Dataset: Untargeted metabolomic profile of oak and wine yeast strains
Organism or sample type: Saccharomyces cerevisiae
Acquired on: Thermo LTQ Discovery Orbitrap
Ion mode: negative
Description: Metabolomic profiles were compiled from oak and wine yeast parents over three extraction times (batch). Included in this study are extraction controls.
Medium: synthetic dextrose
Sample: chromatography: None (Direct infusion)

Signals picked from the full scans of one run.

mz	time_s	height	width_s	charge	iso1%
218.905	7	2.7e4	5	-	-
98.956	7	5.0e5	9	-	-
89.025	7	4.2e5	15	-	-
656.378	7	1.7e5	2	-	-
311.168	7	1.5e5	9	1	20
102.056	7	1.2e5	8	-	-
299.259	7	1.2e5	8	-	-
143.035	7	1.1e5	16	-	-
199.170	7	8.0e4	10	-	-
163.992	7	7.1e4	4	-	-
164.054	7	6.1e4	8	-	-
332.847	7	6.0e4	4	-	-
194.928	8	2.4e6	7	-	-
227.202	8	1.4e6	8	1	14
79.958	8	1.2e6	5	-	-
330.851	8	3.2e5	6	-	-
196.923	8	1.7e5	7	-	-
171.139	8	1.6e5	9	-	-
655.163	8	1.3e5	8	-	-
253.217	8	1.2e5	8	-	-
97.960	8	9.7e4	7	-	-
297.153	8	6.6e4	8	-	-
195.927	8	4.3e4	5	-	-
428.818	8	4.0e4	4	-	-
450.796	8	3.1e4	6	-	-
656.171	8	1.9e5	1	-	-
91.040	8	1.8e5	9	-	-
281.248	8	1.4e5	8	-	-
163.963	8	8.8e4	4	-	-
72.882	8	3.4e4	12	-	-
81.645	8	2.0e4	3	-	-
256.236	9	1.1e5	10	-	-
72.826	9	6.7e4	3	-	-
339.199	9	4.7e4	7	-	-
59.825	9	2.3e4	4	-	-
96.960	9	1.1e7	7	-	-
59.014	9	1.8e5	5	-	-
655.213	9	1.2e5	3	-	-
163.866	9	9.2e4	3	-	-
163.842	9	8.7e4	4	-	-
98.965	9	7.9e4	10	-	-
72.819	9	7.4e4	5	-	-
163.890	9	6.8e4	6	-	-
72.820	9	6.5e4	6	-	-
488.755	9	5.5e4	7	-	-
72.817	9	4.4e4	5	-	-
292.895	9	4.4e4	5	-	-
72.831	9	4.1e4	3	-	-
354.828	9	2.8e4	4	-	-
655.650	10	4.4e5	10	-	-
655.739	10	2.6e5	2	-	-
352.833	10	1.3e5	8	-	-
504.729	10	1.1e5	7	-	-
466.773	10	9.0e4	6	-	-
81.953	10	5.3e4	7	-	-
485.891	10	4.5e4	4	-	-
506.726	10	3.1e4	3	-	-
116.072	10	3.0e4	6	-	-
232.883	10	2.3e6	9	-	-
655.620	10	5.3e5	2	-	-
368.807	10	4.4e5	8	-	-
655.572	10	3.1e5	3	-	-
326.596	10	2.1e5	4	-	-
163.925	10	1.1e5	4	-	-
163.914	10	1.0e5	9	-	-
234.883	10	9.6e4	8	-	-
72.856	10	7.8e4	3	-	-
72.837	10	6.7e4	7	-	-
233.883	10	3.7e4	7	-	-
118.051	10	3.0e4	7	-	-
655.872	11	3.8e5	5	-	-
119.035	11	1.5e5	13	-	-
163.974	11	1.3e5	2	-	-
370.804	11	8.4e4	9	-	-
163.994	11	7.5e4	4	-	-
699.679	11	4.4e4	4	-	-
72.896	11	3.9e4	3	-	-
270.839	11	1.5e5	7	-	-
234.878	11	1.2e5	7	-	-
163.907	11	1.2e5	3	-	-
87.009	11	8.7e4	15	-	-
72.845	11	7.5e4	14	-	-
406.763	11	7.1e4	6	-	-
269.211	11	4.1e4	4	-	-
88.041	11	4.0e4	8	-	-
254.865	11	3.4e4	5	-	-
655.275	12	2.9e5	2	-	-
655.430	12	2.7e5	5	-	-
655.177	12	2.6e5	2	-	-
655.223	12	1.7e5	2	-	-
450.902	12	1.6e5	8	-	-
655.015	12	1.4e5	2	-	-
655.112	12	1.3e5	3	-	-
654.962	12	1.3e5	3	-	-
404.044	12	3.5e4	2	-	-
655.467	12	3.7e5	5	2	75
78.959	12	1.3e5	15	-	-
163.970	12	5.2e4	3	-	-
72.901	12	4.4e4	4	-	-
281.969	12	3.9e4	5	-	-
